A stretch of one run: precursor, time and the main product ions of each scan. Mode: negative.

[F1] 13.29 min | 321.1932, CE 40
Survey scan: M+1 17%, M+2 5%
- ++++, over 50%: 321.1928
- +++, 20 to 50%: 76.9703 / 303.1821
- ++, 5 to 20%: 150.9891 / 94.9809 / 305.1611 / 287.1512
- +, up to 5%: 152.9686 / 134.9943 / 74.9909 / 304.1844 / 93.0014

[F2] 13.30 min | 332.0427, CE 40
- ++++, over 50%: 142.9252 / 302.2820 / 314.0279 / 332.0425
- +++, 20 to 50%: 149.1230 / 288.0321 / 64.9644 / 289.0393 / 132.0025

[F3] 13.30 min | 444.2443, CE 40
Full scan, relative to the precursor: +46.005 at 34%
- ++++, over 50%: 444.2468
- +++, 20 to 50%: 290.8351 / 415.1945 / 423.2000 / 64.9368 / 63.9637 / 147.1220

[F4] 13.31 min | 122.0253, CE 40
- ++++, over 50%: 122.0250 / 94.0299
- +++, 20 to 50%: 66.0351
- ++, 5 to 20%: 52.0480

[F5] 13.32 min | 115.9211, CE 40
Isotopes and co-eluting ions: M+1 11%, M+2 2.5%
- ++++, over 50%: 115.9210
- +++, 20 to 50%: 99.9261

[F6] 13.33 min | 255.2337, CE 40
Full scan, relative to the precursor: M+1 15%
- ++++, over 50%: 255.2337
- +, up to 5%: 74.0248

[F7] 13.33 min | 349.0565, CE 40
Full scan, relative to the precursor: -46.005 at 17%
- ++++, over 50%: 300.6520 / 55.3636 / 114.1695 / 58.0612 / 52.5141 / 251.1874 / 266.9575 / 192.4861 / 121.2334

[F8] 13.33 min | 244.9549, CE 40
- ++++, over 50%: 142.9254
- +++, 20 to 50%: 244.9552
- ++, 5 to 20%: 143.9248

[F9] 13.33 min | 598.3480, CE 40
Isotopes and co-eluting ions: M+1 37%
- ++++, over 50%: 199.0738 / 128.0356 / 149.1282 / 99.9208

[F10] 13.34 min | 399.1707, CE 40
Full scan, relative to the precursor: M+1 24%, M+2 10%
- ++++, over 50%: 154.9479
- ++, 5 to 20%: 399.1704 / 172.9585

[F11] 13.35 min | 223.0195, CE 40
- ++++, over 50%: 223.0204
- ++, 5 to 20%: 89.0025 / 56.8285 / 201.3083 / 80.8908 / 118.2574 / 84.7191 / 100.5598 / 115.6994

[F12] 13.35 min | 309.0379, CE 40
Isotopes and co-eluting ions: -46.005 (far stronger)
- ++++, over 50%: 302.2905 / 177.0164 / 291.0301
- +++, 20 to 50%: 148.0179 / 213.0871 / 109.0033 / 100.1358

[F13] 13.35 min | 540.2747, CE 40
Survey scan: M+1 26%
- ++++, over 50%: 302.2929 / 540.2699
- +++, 20 to 50%: 117.3909 / 114.1623 / 240.0313 / 136.3693 / 101.7107

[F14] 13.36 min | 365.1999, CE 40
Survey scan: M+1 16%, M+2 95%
- ++++, over 50%: 120.9771
- +++, 20 to 50%: 138.9882 / 63.9937 / 59.9562

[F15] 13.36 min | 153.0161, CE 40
- ++++, over 50%: 133.0096
- ++, 5 to 20%: 153.0166
- +, up to 5%: 91.0037 / 68.9175 / 130.0283 / 121.0873

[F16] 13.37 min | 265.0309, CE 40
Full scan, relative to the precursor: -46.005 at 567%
- ++++, over 50%: 133.0095
- +++, 20 to 50%: 221.0238 / 265.0327
- ++, 5 to 20%: 131.0142 / 247.0214 / 142.9255

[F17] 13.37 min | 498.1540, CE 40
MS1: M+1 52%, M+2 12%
- ++++, over 50%: 456.1407
- +++, 20 to 50%: 438.1335 / 302.2961
- ++, 5 to 20%: 414.1327 / 396.1220 / 341.1481 / 208.1002 / 172.9559 / 192.8375

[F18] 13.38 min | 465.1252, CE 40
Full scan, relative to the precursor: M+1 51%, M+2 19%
- ++++, over 50%: 116.9295 / 465.1251 / 421.1199
- +++, 20 to 50%: 359.7985 / 287.2016 / 62.9411 / 127.1714

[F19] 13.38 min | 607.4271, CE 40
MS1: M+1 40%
- ++++, over 50%: 59.0139 / 547.4023 / 333.0814 / 192.8292 / 173.1296
- +++, 20 to 50%: 56.9625

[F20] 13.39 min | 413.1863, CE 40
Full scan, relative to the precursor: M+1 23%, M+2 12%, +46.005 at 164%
- ++++, over 50%: 168.9636
- +++, 20 to 50%: 154.9481
- ++, 5 to 20%: 413.1856 / 302.2900 / 186.9735 / 381.1625
- +, up to 5%: 96.9604

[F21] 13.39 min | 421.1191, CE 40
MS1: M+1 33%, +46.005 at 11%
- ++++, over 50%: 421.1179
- +++, 20 to 50%: 302.3079 / 302.2675
- ++, 5 to 20%: 251.9217 / 237.8716 / 234.9194 / 372.8214 / 191.9774 / 274.1552 / 99.9262

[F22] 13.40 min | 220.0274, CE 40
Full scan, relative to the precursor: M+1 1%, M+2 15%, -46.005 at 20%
- ++++, over 50%: 220.0273
- ++, 5 to 20%: 89.0027
- +, up to 5%: 88.0061 / 143.9249 / 117.9295 / 202.0183 / 176.0213 / 118.9263 / 202.8521 / 86.0107 / 87.0064 / 216.2127 / 202.9806 / 119.9245 / 172.9614 / 55.0674

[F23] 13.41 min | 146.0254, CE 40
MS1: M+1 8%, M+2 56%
- ++++, over 50%: 146.0251
- ++, 5 to 20%: 60.1642

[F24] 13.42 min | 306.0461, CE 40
- ++++, over 50%: 288.0353 / 175.0209 / 174.0244
- +++, 20 to 50%: 306.0460 / 131.0141
- ++, 5 to 20%: 130.0175 / 289.0315 / 244.0273 / 262.0393

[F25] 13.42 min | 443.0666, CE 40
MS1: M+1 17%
- ++++, over 50%: 363.2823 / 420.1976 / 110.9535

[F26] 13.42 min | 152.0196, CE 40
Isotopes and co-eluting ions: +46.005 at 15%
- ++++, over 50%: 132.0133
- +++, 20 to 50%: 133.0097 / 152.0197
- ++, 5 to 20%: 149.1306

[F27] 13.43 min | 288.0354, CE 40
- ++++, over 50%: 288.0357
- ++, 5 to 20%: 142.9251 / 145.6616 / 63.3615

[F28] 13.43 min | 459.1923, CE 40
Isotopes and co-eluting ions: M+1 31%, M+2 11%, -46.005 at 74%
- ++++, over 50%: 154.9480
- +++, 20 to 50%: 302.2759 / 399.1694 / 204.0894

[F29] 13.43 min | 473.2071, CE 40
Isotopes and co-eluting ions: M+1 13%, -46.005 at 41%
- ++++, over 50%: 312.8107 / 96.0964 / 96.4880 / 62.7289 / 89.6090 / 108.2524

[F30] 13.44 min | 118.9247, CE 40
- ++++, over 50%: 118.9247
- +, up to 5%: 101.9243 / 99.9261 / 101.9310

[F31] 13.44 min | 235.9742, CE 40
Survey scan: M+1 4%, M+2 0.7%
- ++++, over 50%: 59.0140
- ++, 5 to 20%: 191.9846 / 235.9744

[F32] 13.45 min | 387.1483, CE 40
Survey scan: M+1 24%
- ++++, over 50%: 116.9288
- +++, 20 to 50%: 387.1502 / 343.1422
- ++, 5 to 20%: 302.2993 / 99.9263

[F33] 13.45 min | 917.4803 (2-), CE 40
- ++++, over 50%: 917.4724 / 302.2879
- +++, 20 to 50%: 994.9236
- ++, 5 to 20%: 1142.4573 / 169.4201 / 290.0892 / 861.6838

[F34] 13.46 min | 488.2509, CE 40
- ++++, over 50%: 302.2759
- +++, 20 to 50%: 455.6121 / 276.6374 / 102.4342 / 411.4244 / 105.3027 / 86.3059

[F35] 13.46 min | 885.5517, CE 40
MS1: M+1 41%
- ++++, over 50%: 302.3104 / 302.2683 / 885.5593
- +++, 20 to 50%: 202.9850 / 442.2449 / 771.1425

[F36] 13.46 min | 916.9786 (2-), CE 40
- ++++, over 50%: 916.9777
- +++, 20 to 50%: 290.0894 / 1504.2040 / 732.3918 / 822.5526 / 409.0631 / 203.3382 / 193.7894

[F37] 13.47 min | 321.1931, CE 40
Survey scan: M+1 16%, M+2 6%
- ++++, over 50%: 321.1928
- +++, 20 to 50%: 76.9703 / 303.1823
- ++, 5 to 20%: 150.9894 / 94.9809 / 287.1512 / 305.1615
- +, up to 5%: 134.9944 / 74.9910 / 152.9687 / 136.9735 / 149.0096

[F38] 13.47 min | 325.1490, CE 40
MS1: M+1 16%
- ++++, over 50%: 325.1485
- ++, 5 to 20%: 261.1875 / 307.1382 / 302.2899 / 131.1618 / 179.1922 / 129.9079

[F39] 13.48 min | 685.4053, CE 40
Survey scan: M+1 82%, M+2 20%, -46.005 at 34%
- ++++, over 50%: 242.9053 / 275.6992 / 159.8536 / 424.4409

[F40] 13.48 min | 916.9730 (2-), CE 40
- ++++, over 50%: 916.9693 / 302.3091
- +++, 20 to 50%: 284.8204 / 208.9181 / 505.7732 / 296.1028 / 1083.7916 / 822.1487 / 209.3748 / 239.7041 / 166.0704 / 160.5179

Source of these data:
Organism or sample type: Mus musculus
Instrument: Thermo Q Exactive HF hybrid Orbitrap
Sample: genotype: Shank3b knockout; material: anterior cingulate cortex; sample source: Anterior Cingulate Cortex; treatment: KO; chromatography: Reversed phase; Thermo Hypersil GOLD aQ (100 x 2.1mm,1.9um)
Title: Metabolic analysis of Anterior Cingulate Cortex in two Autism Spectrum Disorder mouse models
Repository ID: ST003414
